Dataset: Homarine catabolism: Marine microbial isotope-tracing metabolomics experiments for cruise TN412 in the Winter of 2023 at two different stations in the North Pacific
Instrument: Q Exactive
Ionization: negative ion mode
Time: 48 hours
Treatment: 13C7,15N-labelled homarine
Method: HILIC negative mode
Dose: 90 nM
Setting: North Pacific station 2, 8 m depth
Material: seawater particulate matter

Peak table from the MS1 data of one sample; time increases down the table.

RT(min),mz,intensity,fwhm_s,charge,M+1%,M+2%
0.64,104.024,1.0e5,9,-,-,-
0.64,135.055,8.5e4,14,-,-,-
0.64,160.051,8.4e4,6,-,-,-
0.64,145.979,5.1e4,7,-,-,-
0.66,82.029,3.7e5,12,-,-,-
0.66,111.055,2.5e5,13,-,-,-
0.66,108.019,1.3e5,11,-,-,-
0.66,69.008,1.1e5,13,-,-,-
0.66,119.060,1.1e5,18,-,-,-
0.66,137.035,6.7e4,8,-,-,-
0.66,167.057,6.5e4,13,-,-,-
0.66,117.045,6.0e4,7,-,-,-
0.66,151.039,4.9e4,11,-,-,-
0.66,89.023,4.8e4,7,-,-,-
0.67,454.352,7.8e4,9,-,-,-
0.69,719.096,7.2e4,7,-,-,-
0.69,82.974,5.7e4,6,-,-,-
0.69,158.046,5.6e4,6,-,-,-
0.69,210.078,5.5e4,11,-,-,-
0.69,174.067,5.2e4,10,-,-,-
0.70,284.268,1.1e5,36,-,-,-
0.75,61.036,1.2e5,37,-,-,-
0.75,235.121,5.9e4,6,-,-,-
0.78,103.027,4.7e4,12,-,-,-
0.79,110.043,9.1e4,15,-,-,-
0.79,114.935,6.9e4,10,-,-,-
0.79,104.024,6.8e4,5,-,-,-
0.79,96.008,6.6e4,18,-,-,-
0.79,121.029,6.2e4,14,-,-,-
0.81,66.008,2.6e5,4,-,-,-
0.81,621.813,6.2e4,6,-,-,-
0.84,454.353,6.4e4,14,-,-,-
0.84,118.941,5.2e4,6,-,-,-
0.85,283.265,4.1e5,412,-,-,-
0.85,112.984,6.4e4,14,-,-,-
0.87,377.983,8.8e4,30,-,-,-
0.87,201.078,4.3e4,6,-,-,-
0.88,95.979,5.2e4,7,-,-,-
0.91,61.003,1.3e5,8,-,-,-
0.91,171.138,4.3e4,4,-,-,-
0.93,125.035,1.0e5,14,-,-,-
0.93,113.035,6.3e4,4,-,-,-
0.93,417.976,5.9e4,8,-,-,-
0.93,98.035,5.8e4,5,-,-,-
0.93,115.029,5.3e4,19,-,-,-
0.93,134.059,4.9e4,6,-,-,-
0.96,138.019,5.9e4,33,-,-,-
0.96,146.024,4.9e4,23,-,-,-
0.99,123.812,5.1e4,21,-,-,-
1.00,61.018,2.5e5,5,-,-,-
1.00,211.912,6.4e4,7,-,-,-
1.00,146.965,5.6e4,12,-,-,-
1.00,123.767,4.2e4,15,-,-,-
1.02,547.829,5.8e4,16,-,-,-
1.02,94.040,5.4e4,15,-,-,-
1.03,191.093,6.3e4,9,-,-,-
1.03,114.934,6.2e4,23,-,-,-
1.03,212.236,4.5e4,7,-,-,-
1.05,196.063,4.2e4,6,-,-,-
1.06,137.940,7.4e4,52,-,-,-
1.06,877.709,4.9e4,6,-,-,-
1.08,269.928,4.8e4,8,-,-,-
1.09,61.002,2.9e5,8,-,-,-
1.09,89.023,5.8e4,11,-,-,-
1.11,203.093,4.8e4,10,-,-,-
1.12,112.985,6.5e4,19,-,-,-
1.12,168.049,4.5e4,17,-,-,-
1.17,226.972,4.6e4,8,-,-,-
1.18,772.245,6.1e4,14,-,-,-
1.18,420.865,6.1e4,6,-,-,-
1.18,115.039,5.6e4,16,-,-,-
1.18,201.078,4.2e4,7,-,-,-
1.21,196.062,5.8e4,17,-,-,-
1.21,80.916,4.2e4,14,-,-,-
1.23,215.010,4.8e4,17,-,-,-
1.24,61.002,1.9e5,5,-,-,-
1.24,61.037,5.6e4,26,-,-,-
1.24,137.046,4.8e4,11,-,-,-
1.24,112.039,4.3e4,13,-,-,-
1.24,170.996,4.2e4,6,-,-,-
1.26,337.906,5.8e4,5,-,-,-
1.29,426.968,9.0e4,7,-,-,-
1.29,95.979,4.4e4,10,-,-,-
1.30,216.089,6.2e4,15,-,-,-
1.30,283.638,4.2e4,15,-,-,-
1.32,297.153,8.2e4,13,-,-,-
1.33,107.043,4.4e5,10,-,-,-
1.33,190.073,1.2e5,7,-,-,-
1.33,265.148,9.3e4,11,-,-,-
1.33,201.078,7.5e4,7,-,-,-
1.33,117.020,7.4e4,7,-,-,-
1.33,143.035,7.1e4,16,-,-,-
1.33,151.062,7.1e4,11,-,-,-
1.33,164.046,6.7e4,13,-,-,-
1.33,117.045,6.1e4,8,-,-,-
1.33,84.027,5.5e4,13,-,-,-
1.33,135.030,5.5e4,10,-,-,-
1.33,85.040,5.2e4,21,-,-,-
1.33,94.040,4.9e4,8,-,-,-
1.33,89.023,4.9e4,5,-,-,-
